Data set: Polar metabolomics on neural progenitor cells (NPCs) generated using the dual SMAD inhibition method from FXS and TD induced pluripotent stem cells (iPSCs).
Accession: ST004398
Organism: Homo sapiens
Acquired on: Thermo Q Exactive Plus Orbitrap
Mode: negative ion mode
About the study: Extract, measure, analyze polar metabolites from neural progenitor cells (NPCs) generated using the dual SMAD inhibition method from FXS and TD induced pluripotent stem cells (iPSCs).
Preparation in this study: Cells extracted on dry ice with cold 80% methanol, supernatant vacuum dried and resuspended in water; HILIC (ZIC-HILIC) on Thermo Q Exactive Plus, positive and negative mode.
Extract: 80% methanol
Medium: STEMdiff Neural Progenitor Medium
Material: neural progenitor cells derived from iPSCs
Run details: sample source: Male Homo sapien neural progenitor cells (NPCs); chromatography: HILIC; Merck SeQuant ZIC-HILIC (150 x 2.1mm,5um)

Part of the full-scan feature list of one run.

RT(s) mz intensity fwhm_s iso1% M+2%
768 194.946 1.5e5 57 - -
768 195.905 1.4e5 29 - -
768 122.032 1.3e5 77 - -
769 319.064 2.3e5 27 - -
770 136.961 1.8e5 16 - -
771 84.019 1.5e5 6 - -
773 180.957 1.8e5 20 - -
774 174.946 3.7e5 102 - -
774 133.013 2.0e5 30 - -
774 122.966 1.4e5 27 - -
780 129.018 2.0e5 50 - -
783 145.061 1.5e5 30 - -
783 194.056 1.3e5 20 - -
783 306.077 1.0e6 43 - -
786 293.063 6.2e5 26 8 -
786 235.079 4.3e5 29 - -
786 271.082 3.4e5 23 - -
786 211.060 1.4e5 19 - -
787 253.077 2.3e5 33 - -
787 155.035 1.6e5 7 - -
787 445.194 1.5e5 17 - -
788 369.198 1.1e6 17 12 -
788 174.107 9.8e5 26 - -
788 232.925 4.7e5 41 - -
788 173.957 3.8e5 46 - -
788 347.216 3.0e5 15 12 -
788 391.180 2.0e5 17 - -
788 521.328 1.8e5 13 21 -
788 307.081 1.3e5 40 - -
790 156.077 3.4e5 23 - -
791 154.946 9.1e5 40 - -
791 213.084 3.2e5 30 - -
791 174.954 2.9e5 31 - -
791 174.101 2.2e5 24 - -
791 315.046 1.9e5 29 - -
793 117.020 5.8e5 19 - -
793 220.083 2.8e5 4 - -
793 109.003 2.2e5 16 - -
793 170.996 2.2e5 199 - -
793 186.066 1.8e5 9 - -
